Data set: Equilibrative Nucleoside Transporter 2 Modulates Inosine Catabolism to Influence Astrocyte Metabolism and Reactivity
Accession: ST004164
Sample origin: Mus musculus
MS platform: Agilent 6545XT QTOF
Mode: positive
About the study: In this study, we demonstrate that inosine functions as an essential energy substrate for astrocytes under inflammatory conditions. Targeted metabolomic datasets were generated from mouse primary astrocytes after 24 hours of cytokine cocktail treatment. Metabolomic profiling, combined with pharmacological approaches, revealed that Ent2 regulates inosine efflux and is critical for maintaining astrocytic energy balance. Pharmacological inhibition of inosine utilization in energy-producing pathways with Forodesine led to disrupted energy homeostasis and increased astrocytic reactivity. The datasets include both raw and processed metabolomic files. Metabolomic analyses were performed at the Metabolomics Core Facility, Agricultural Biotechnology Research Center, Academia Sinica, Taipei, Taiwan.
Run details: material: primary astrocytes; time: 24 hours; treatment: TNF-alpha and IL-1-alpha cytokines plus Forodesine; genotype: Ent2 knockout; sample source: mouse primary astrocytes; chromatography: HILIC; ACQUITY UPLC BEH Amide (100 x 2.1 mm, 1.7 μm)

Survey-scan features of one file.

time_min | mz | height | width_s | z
3.16 | 228.226 | 2.4e3 | 21 | -
3.16 | 83.060 | 1.9e3 | 20 | -
3.16 | 141.138 | 7.1e3 | 22 | -
3.16 | 98.975 | 6.8e3 | 10 | -
3.16 | 82.998 | 1.9e3 | 11 | -
3.16 | 99.081 | 1.6e3 | 11 | -
3.16 | 110.096 | 1.6e3 | 21 | -
3.17 | 211.069 | 2.5e3 | 5 | -
3.18 | 227.223 | 2.4e4 | 21 | -
3.18 | 130.050 | 1.0e4 | 4 | 1
3.18 | 97.076 | 1.7e3 | 21 | -
3.19 | 84.045 | 4.1e3 | 5 | -
3.19 | 194.102 | 1.8e3 | 6 | -
3.21 | 290.128 | 7.6e3 | 7 | 1
3.21 | 115.123 | 4.2e3 | 12 | -
3.21 | 128.953 | 2.6e3 | 7 | -
3.21 | 176.092 | 5.4e3 | 6 | 1
3.22 | 158.165 | 3.0e4 | 11 | 1
3.22 | 81.045 | 2.1e3 | 4 | -
3.22 | 86.060 | 1.5e3 | 10 | -
3.23 | 84.081 | 5.8e4 | 21 | 1
3.23 | 144.927 | 2.1e3 | 8 | -
3.24 | 215.223 | 5.9e4 | 21 | 1
3.24 | 146.165 | 3.6e4 | 12 | 1
3.24 | 129.139 | 3.4e4 | 13 | 1
3.24 | 112.112 | 1.2e4 | 22 | -
3.24 | 127.123 | 7.5e3 | 21 | 1
3.25 | 203.223 | 1.4e4 | 22 | 1
3.25 | 257.197 | 8.0e3 | 3 | 1
3.25 | 160.901 | 4.0e3 | 3 | -
3.26 | 314.787 | 4.3e3 | 2 | -
3.26 | 370.752 | 2.9e3 | 2 | -
3.26 | 452.698 | 2.0e3 | 2 | -
3.27 | 412.764 | 2.1e3 | 2 | -
3.28 | 176.876 | 1.3e5 | 3 | 1
3.28 | 94.930 | 1.9e4 | 4 | -
3.28 | 96.928 | 2.4e3 | 4 | -
3.28 | 330.818 | 2.0e3 | 2 | -
3.28 | 526.771 | 1.9e3 | 3 | -
3.28 | 608.717 | 1.7e3 | 2 | -
3.28 | 510.740 | 1.7e3 | 2 | -
3.29 | 372.829 | 5.6e3 | 4 | -
3.29 | 470.805 | 3.9e3 | 4 | -
3.29 | 290.883 | 3.1e3 | 5 | -
3.29 | 192.906 | 1.6e3 | 4 | -
3.29 | 374.827 | 1.6e3 | 5 | -
3.30 | 568.782 | 6.3e3 | 4 | 1
3.30 | 486.837 | 1.8e3 | 4 | -
3.30 | 472.804 | 1.5e3 | 5 | -
3.31 | 666.759 | 8.0e3 | 4 | 1
3.31 | 764.736 | 5.7e3 | 5 | 1
3.31 | 960.689 | 3.6e3 | 6 | 1
3.31 | 862.712 | 3.2e3 | 6 | 1
3.32 | 136.940 | 1.4e5 | 17 | 1
3.32 | 1058.665 | 1.7e3 | 9 | 1
3.33 | 234.917 | 1.0e5 | 20 | 1
3.33 | 1158.640 | 2.0e3 | 8 | 1
3.33 | 1156.642 | 1.6e3 | 8 | 1
3.34 | 332.895 | 1.2e5 | 22 | 1
3.34 | 529.850 | 3.2e3 | 21 | -
3.35 | 530.846 | 1.7e4 | 21 | 1
3.35 | 724.801 | 9.6e3 | 17 | 1
3.35 | 630.820 | 3.2e3 | 20 | -
3.36 | 626.825 | 5.7e4 | 20 | 1
3.36 | 528.848 | 5.2e4 | 21 | -
3.36 | 430.871 | 1.0e4 | 22 | -
3.36 | 822.777 | 7.5e3 | 20 | 1
3.36 | 336.890 | 1.7e3 | 22 | -
3.37 | 920.754 | 5.4e3 | 20 | 1
3.38 | 432.869 | 3.0e3 | 22 | -
3.41 | 1018.730 | 2.5e3 | 20 | 1
3.71 | 610.850 | 6.1e3 | 4 | 1
3.71 | 708.826 | 1.8e3 | 4 | 1
3.71 | 806.803 | 1.8e3 | 4 | -
3.71 | 512.873 | 6.7e3 | 4 | 1
3.71 | 414.896 | 4.5e3 | 3 | 1
3.71 | 790.828 | 1.6e3 | 2 | -
3.72 | 316.920 | 2.1e4 | 2 | 1
3.72 | 218.943 | 1.3e4 | 2 | -
3.72 | 496.899 | 6.8e3 | 2 | -
3.72 | 594.876 | 4.5e3 | 2 | -
3.72 | 398.922 | 3.3e3 | 2 | -
3.73 | 300.946 | 1.6e4 | 2 | -
3.73 | 464.952 | 6.3e3 | 2 | -
3.73 | 562.928 | 5.6e3 | 1 | -
3.73 | 480.925 | 5.3e3 | 2 | -
3.73 | 726.933 | 2.6e3 | 1 | -
3.73 | 382.948 | 2.4e3 | 1 | -
3.73 | 808.936 | 1.9e3 | 2 | -
3.73 | 302.944 | 1.6e3 | 2 | -
3.74 | 546.954 | 5.3e3 | 2 | -
3.74 | 710.960 | 3.6e3 | 1 | -
3.74 | 628.957 | 3.1e3 | 2 | -
3.74 | 792.962 | 3.0e3 | 1 | -
3.74 | 874.965 | 1.8e3 | 2 | -
3.74 | 956.968 | 1.7e3 | 2 | -
3.78 | 679.013 | 1.4e4 | 3 | 1
3.78 | 761.015 | 9.9e3 | 3 | 1
3.78 | 843.018 | 5.2e3 | 3 | 1
3.78 | 925.021 | 4.6e3 | 3 | 1
3.78 | 1007.024 | 2.5e3 | 3 | 1
3.79 | 268.999 | 8.8e4 | 4 | 1
3.79 | 515.008 | 2.0e4 | 3 | 1
3.79 | 433.004 | 1.7e4 | 4 | 1
3.79 | 597.010 | 1.2e4 | 3 | 1
3.79 | 776.989 | 4.1e3 | 5 | 1
3.79 | 351.001 | 2.8e3 | 4 | -
3.79 | 940.994 | 2.8e3 | 4 | 1
3.79 | 858.991 | 2.4e3 | 5 | 1
3.79 | 784.976 | 2.0e3 | 3 | -
3.80 | 104.993 | 3.3e4 | 3 | 1
3.80 | 186.995 | 2.0e4 | 4 | 1
3.80 | 530.981 | 9.9e3 | 2 | 1
3.80 | 448.978 | 9.6e3 | 3 | 1
3.80 | 694.986 | 5.7e3 | 5 | 1
3.80 | 612.983 | 5.1e3 | 5 | 1
3.80 | 366.974 | 3.1e3 | 3 | -
3.80 | 538.967 | 2.3e3 | 3 | -
3.80 | 702.973 | 2.3e3 | 2 | -
3.80 | 456.965 | 2.1e3 | 3 | -
3.80 | 620.970 | 2.0e3 | 2 | -
3.80 | 718.947 | 1.9e3 | 2 | -
3.80 | 800.949 | 1.9e3 | 2 | -
3.81 | 284.972 | 3.2e4 | 3 | 1
3.81 | 202.969 | 7.0e3 | 3 | -
3.81 | 292.960 | 5.8e3 | 3 | -
3.81 | 464.952 | 3.8e3 | 3 | 1
3.81 | 120.966 | 3.2e3 | 4 | -
3.81 | 546.954 | 3.0e3 | 3 | 1
3.81 | 554.941 | 2.6e3 | 3 | -
3.81 | 472.939 | 2.1e3 | 3 | -
3.81 | 628.957 | 2.0e3 | 3 | -
3.81 | 636.944 | 1.9e3 | 2 | -
3.81 | 562.928 | 1.8e3 | 3 | -
3.81 | 128.953 | 1.3e4 | 4 | -
3.81 | 300.946 | 8.3e3 | 3 | 1
3.81 | 308.933 | 6.2e3 | 3 | 1
3.81 | 218.943 | 4.8e3 | 4 | -
3.81 | 570.915 | 1.9e3 | 3 | -
3.81 | 488.913 | 1.7e3 | 3 | -
3.81 | 480.925 | 1.6e3 | 3 | -
3.82 | 136.940 | 1.6e4 | 3 | -
3.82 | 324.907 | 4.9e3 | 3 | -
3.82 | 316.919 | 2.8e3 | 3 | -
3.83 | 144.927 | 2.1e4 | 5 | -
3.83 | 138.938 | 1.8e3 | 4 | -
3.84 | 348.868 | 1.5e3 | 4 | -
3.85 | 160.901 | 2.6e4 | 8 | -
3.85 | 94.930 | 3.7e3 | 8 | -
3.85 | 162.899 | 2.7e3 | 9 | -
3.86 | 176.875 | 1.3e4 | 14 | -
3.86 | 178.873 | 2.6e3 | 14 | -
3.97 | 147.121 | 1.8e3 | 6 | -
4.00 | 146.118 | 3.8e4 | 6 | -
4.00 | 87.045 | 8.6e3 | 7 | 1
4.01 | 56.049 | 1.7e3 | 6 | -
4.01 | 84.045 | 8.6e4 | 4 | 1
4.01 | 130.050 | 2.1e4 | 4 | 1
4.01 | 102.055 | 2.9e3 | 5 | -
4.02 | 385.128 | 4.4e3 | 6 | 1
4.03 | 86.060 | 2.5e3 | 4 | -
4.04 | 136.062 | 1.9e3 | 6 | -
4.06 | 160.134 | 1.2e4 | 7 | -
4.11 | 221.018 | 1.9e4 | 6 | 1
4.11 | 230.922 | 1.9e3 | 6 | -
4.12 | 296.067 | 5.2e5 | 7 | 1
4.12 | 280.093 | 1.4e5 | 6 | 1
4.12 | 553.170 | 1.3e5 | 4 | 1
4.12 | 86.096 | 4.1e4 | 6 | 1
4.12 | 125.000 | 3.5e4 | 6 | 1
4.12 | 537.195 | 3.1e4 | 4 | 1
4.12 | 515.213 | 3.1e4 | 4 | 1
4.12 | 236.993 | 3.0e4 | 6 | 1
4.12 | 166.063 | 1.2e4 | 6 | 1
4.12 | 810.270 | 7.9e3 | 3 | 1
4.12 | 442.086 | 4.2e3 | 7 | 1
4.12 | 283.110 | 2.8e3 | 6 | -
4.12 | 794.295 | 2.3e3 | 4 | 1
4.12 | 322.062 | 2.1e3 | 6 | -
4.13 | 258.111 | 2.7e6 | 6 | 1
4.13 | 104.107 | 2.8e5 | 6 | 1
4.13 | 184.073 | 6.4e4 | 6 | 1
4.13 | 362.084 | 2.4e4 | 6 | 1
4.13 | 284.106 | 1.4e4 | 6 | 1
4.13 | 400.040 | 8.1e3 | 6 | 1
4.13 | 523.198 | 4.0e3 | 5 | 1
4.13 | 98.985 | 3.6e3 | 6 | -
4.13 | 199.036 | 2.1e3 | 6 | -
4.13 | 384.065 | 1.8e3 | 7 | -
4.14 | 404.130 | 6.0e3 | 7 | 1
4.14 | 361.087 | 3.7e3 | 6 | -
4.14 | 386.120 | 2.3e3 | 7 | 1
4.21 | 369.213 | 4.7e3 | 8 | 1
4.25 | 139.123 | 2.8e3 | 91 | -
4.25 | 357.213 | 6.7e3 | 10 | -
4.26 | 538.109 | 5.9e3 | 4 | 1
4.28 | 203.223 | 3.8e3 | 74 | -
4.32 | 85.084 | 2.2e3 | 75 | -
4.41 | 141.138 | 6.7e3 | 74 | -
4.42 | 84.081 | 5.3e4 | 59 | -
4.42 | 129.139 | 2.1e4 | 74 | -
4.42 | 112.112 | 1.0e4 | 59 | -
4.43 | 198.197 | 1.6e3 | 73 | -
4.44 | 98.097 | 9.2e3 | 67 | -
4.45 | 127.123 | 6.1e3 | 75 | -
4.49 | 423.101 | 1.4e5 | 3 | 1
4.49 | 461.056 | 1.8e4 | 2 | 1
4.49 | 445.081 | 5.9e3 | 3 | 1
4.49 | 260.069 | 3.3e3 | 3 | -
4.50 | 421.085 | 5.8e4 | 3 | 1
4.50 | 459.040 | 6.8e3 | 3 | 1
4.50 | 258.181 | 2.8e3 | 7 | 1
4.50 | 443.066 | 2.6e3 | 3 | 1
4.53 | 102.055 | 2.9e4 | 4 | 1
4.53 | 56.050 | 4.2e3 | 4 | -
4.53 | 245.954 | 3.0e3 | 4 | -
4.54 | 84.045 | 2.3e5 | 4 | 1
4.54 | 130.050 | 1.5e4 | 4 | 1
4.54 | 148.060 | 6.9e3 | 3 | 1
4.54 | 85.028 | 3.9e3 | 4 | -
4.54 | 261.928 | 2.5e3 | 4 | -
4.54 | 223.973 | 2.2e3 | 3 | -
4.64 | 231.938 | 2.0e3 | 4 | -
4.67 | 110.071 | 4.4e3 | 6 | -
4.69 | 227.114 | 6.4e3 | 5 | 1
4.69 | 156.077 | 5.5e3 | 5 | 1
4.70 | 98.060 | 5.0e3 | 4 | -
4.70 | 144.065 | 2.3e3 | 4 | -
4.70 | 116.071 | 1.8e3 | 4 | -
4.76 | 176.875 | 4.1e3 | 26 | -
4.76 | 261.144 | 2.1e3 | 3 | 1
4.80 | 160.901 | 4.2e3 | 25 | -
4.85 | 346.046 | 1.7e3 | 3 | -
4.85 | 308.091 | 2.0e3 | 3 | -
5.02 | 348.070 | 1.9e4 | 3 | 1
5.02 | 227.223 | 1.5e4 | 75 | -
5.02 | 216.226 | 2.4e3 | 34 | -
5.03 | 146.165 | 1.1e4 | 34 | -
5.03 | 136.062 | 7.0e3 | 3 | 1
5.05 | 89.108 | 7.5e3 | 64 | 1
5.08 | 215.223 | 2.8e4 | 57 | -
5.08 | 158.165 | 1.2e4 | 51 | -
5.08 | 115.123 | 2.7e3 | 65 | -
5.09 | 228.226 | 1.8e3 | 75 | -
5.11 | 608.088 | 4.7e3 | 3 | 1
5.11 | 204.086 | 2.8e3 | 3 | -
5.11 | 646.043 | 2.8e3 | 3 | 1
5.11 | 630.069 | 1.6e3 | 3 | -
5.13 | 664.115 | 9.8e3 | 3 | 1
5.13 | 258.110 | 1.8e3 | 3 | -
5.17 | 215.223 | 2.7e4 | 7 | -
5.17 | 129.139 | 1.8e4 | 7 | -
5.17 | 146.165 | 1.0e4 | 7 | -
5.17 | 112.112 | 7.9e3 | 7 | -
5.17 | 203.223 | 3.6e3 | 7 | 1
5.20 | 160.901 | 3.2e3 | 5 | -
5.20 | 176.875 | 2.1e3 | 5 | -
5.20 | 72.081 | 8.8e3 | 16 | -
5.21 | 216.226 | 2.4e3 | 7 | -
5.25 | 489.114 | 1.2e4 | 4 | 1
5.25 | 97.028 | 1.6e3 | 3 | -
5.26 | 258.110 | 2.8e3 | 4 | -
5.26 | 170.057 | 2.7e3 | 4 | -
5.27 | 212.044 | 1.3e5 | 2 | 1
5.27 | 423.078 | 9.7e3 | 2 | -
5.27 | 90.055 | 8.1e3 | 3 | -
5.27 | 114.066 | 7.6e3 | 3 | -
5.27 | 249.999 | 5.6e3 | 3 | -
5.27 | 216.015 | 4.7e3 | 3 | -
5.27 | 132.077 | 4.6e3 | 3 | -
5.27 | 122.996 | 4.0e3 | 2 | -
5.27 | 123.980 | 3.9e3 | 3 | -
5.27 | 231.988 | 3.8e3 | 3 | -
5.27 | 445.060 | 3.0e3 | 2 | -
5.27 | 195.017 | 3.0e3 | 3 | -
5.27 | 290.020 | 2.8e3 | 2 | -
5.27 | 136.048 | 2.6e3 | 3 | -
5.27 | 461.034 | 2.2e3 | 2 | -
5.27 | 634.113 | 1.8e3 | 2 | -
5.27 | 234.025 | 1.6e3 | 3 | -
5.28 | 152.022 | 1.8e3 | 3 | -
5.29 | 526.127 | 9.2e3 | 3 | 1
5.30 | 399.144 | 1.3e4 | 3 | 1
5.30 | 250.093 | 1.8e3 | 3 | -
5.32 | 129.139 | 1.4e4 | 6 | 1
5.32 | 112.112 | 5.9e3 | 6 | 1
5.32 | 203.223 | 2.6e3 | 6 | -
5.35 | 137.046 | 3.5e4 | 3 | 1
5.35 | 387.010 | 5.0e3 | 4 | 1
5.35 | 371.036 | 2.9e3 | 3 | 1
5.35 | 349.054 | 1.9e3 | 4 | -
5.38 | 146.165 | 8.2e3 | 6 | -
5.39 | 203.150 | 4.9e3 | 4 | 1
5.45 | 98.985 | 1.5e3 | 5 | -
5.49 | 428.037 | 4.2e4 | 3 | 1
5.49 | 136.062 | 2.7e3 | 3 | -
5.54 | 112.051 | 3.3e3 | 4 | -
5.56 | 142.027 | 3.7e3 | 4 | -
5.57 | 164.008 | 1.6e3 | 5 | -
5.61 | 340.080 | 6.4e3 | 2 | 1
5.70 | 728.167 | 1.1e4 | 3 | 1
5.74 | 184.074 | 3.2e6 | 7 | 1
5.74 | 86.097 | 2.6e5 | 6 | 1
5.74 | 125.000 | 2.2e5 | 6 | 1
5.74 | 262.051 | 1.3e5 | 8 | 1
5.74 | 104.107 | 2.1e4 | 6 | 1
5.74 | 80.974 | 6.5e3 | 7 | -
5.74 | 62.964 | 2.4e3 | 6 | -
5.74 | 367.140 | 1.8e5 | 4 | 1
5.74 | 98.985 | 3.8e4 | 6 | -
5.74 | 166.063 | 2.9e4 | 6 | 1
5.74 | 206.056 | 1.6e4 | 7 | 1
5.74 | 222.029 | 1.2e4 | 7 | 1
5.74 | 286.086 | 6.6e3 | 8 | -
5.74 | 71.073 | 3.1e3 | 6 | -
5.74 | 184.967 | 2.3e3 | 8 | -
5.74 | 389.121 | 1.6e3 | 4 | -
5.75 | 427.105 | 1.1e4 | 4 | 1
5.75 | 146.981 | 2.6e3 | 6 | -
5.76 | 202.976 | 2.0e3 | 8 | -
5.76 | 205.154 | 1.9e3 | 11 | -
5.79 | 340.028 | 1.9e3 | 11 | -
5.83 | 158.165 | 2.4e3 | 7 | -
5.87 | 338.076 | 2.3e3 | 4 | -
5.89 | 529.983 | 6.5e3 | 6 | -
5.89 | 545.957 | 4.8e3 | 7 | -
5.89 | 508.003 | 4.9e4 | 5 | 1
5.91 | 247.094 | 2.0e3 | 6 | -
5.93 | 258.110 | 1.7e3 | 9 | -
5.94 | 136.062 | 3.0e4 | 10 | 1
5.95 | 119.035 | 1.8e3 | 10 | -
6.06 | 175.119 | 8.7e4 | 7 | -
6.06 | 116.071 | 1.1e4 | 7 | -
6.06 | 70.066 | 1.7e3 | 7 | -
6.07 | 158.093 | 2.1e3 | 7 | -
6.08 | 130.097 | 7.2e3 | 7 | -
6.09 | 176.122 | 3.8e3 | 7 | 1
6.09 | 158.165 | 5.3e3 | 9 | -
6.09 | 89.108 | 4.0e3 | 8 | -
6.10 | 72.081 | 3.1e3 | 8 | 1
6.10 | 215.223 | 3.0e3 | 6 | 1
6.10 | 129.139 | 2.7e3 | 7 | -
6.10 | 146.165 | 1.7e3 | 6 | -
6.10 | 482.270 | 1.5e3 | 6 | 1
6.15 | 484.975 | 9.8e3 | 3 | 1
6.15 | 262.051 | 4.6e3 | 7 | 1
6.15 | 506.956 | 2.7e3 | 3 | -
6.15 | 522.930 | 2.1e3 | 3 | -
6.19 | 189.134 | 2.3e3 | 12 | -
6.22 | 613.160 | 2.2e5 | 4 | 1
6.23 | 635.140 | 8.0e3 | 5 | 1
6.23 | 651.114 | 6.9e3 | 4 | 1
6.32 | 301.152 | 1.6e3 | 7 | -
6.34 | 483.991 | 2.8e3 | 4 | -
6.37 | 112.051 | 5.0e3 | 7 | -
6.39 | 130.086 | 4.7e3 | 10 | 1
6.42 | 375.224 | 8.4e3 | 4 | 1
6.44 | 189.160 | 2.2e4 | 7 | 1
6.46 | 545.978 | 1.7e3 | 6 | -
6.47 | 523.997 | 3.8e3 | 5 | 1
6.57 | 260.197 | 1.3e4 | 6 | 1
6.60 | 242.642 | 3.5e3 | 6 | 2
6.60 | 484.276 | 1.6e3 | 5 | 1
6.66 | 218.149 | 4.1e3 | 5 | 1
6.76 | 144.102 | 1.1e5 | 6 | 1
6.76 | 161.129 | 2.4e4 | 6 | 1
6.76 | 72.081 | 2.1e4 | 8 | 1
6.77 | 84.081 | 7.8e4 | 9 | 1
6.84 | 246.182 | 1.4e5 | 5 | 1
6.87 | 115.123 | 1.9e3 | 170 | -
6.88 | 173.074 | 3.0e3 | 22 | -
6.88 | 261.174 | 2.1e4 | 19 | 1
6.89 | 146.165 | 4.7e3 | 66 | -
6.92 | 89.108 | 5.1e3 | 192 | -
6.93 | 129.139 | 5.7e3 | 67 | -
6.95 | 98.096 | 5.3e3 | 188 | -
6.96 | 230.186 | 7.4e3 | 8 | 1
6.96 | 141.138 | 3.0e3 | 175 | 1
6.98 | 227.223 | 1.4e4 | 268 | -
6.98 | 142.086 | 5.4e3 | 9 | 1
6.99 | 357.250 | 1.2e4 | 10 | 1
6.99 | 112.112 | 2.7e3 | 67 | -
7.00 | 127.123 | 2.8e3 | 186 | -
7.04 | 215.223 | 8.0e3 | 173 | -
7.11 | 175.144 | 3.5e3 | 8 | -
7.14 | 298.187 | 2.8e3 | 10 | 1
7.23 | 369.249 | 2.8e3 | 10 | 1
7.34 | 228.226 | 1.7e3 | 192 | -
7.44 | 158.165 | 8.9e3 | 187 | -
7.61 | 623.942 | 2.0e3 | 4 | 2
7.62 | 993.104 | 1.2e4 | 3 | -
7.62 | 621.320 | 8.4e3 | 4 | -
7.62 | 621.821 | 1.8e3 | 4 | -
7.62 | 831.585 | 1.8e3 | 4 | 3
7.63 | 709.936 | 7.7e4 | 3 | 1
7.63 | 710.079 | 7.6e4 | 3 | 1
7.63 | 828.090 | 7.3e4 | 3 | 1
7.63 | 993.506 | 5.5e4 | 3 | 1
7.63 | 993.707 | 5.5e4 | 3 | 1
7.63 | 710.222 | 5.3e4 | 3 | 1
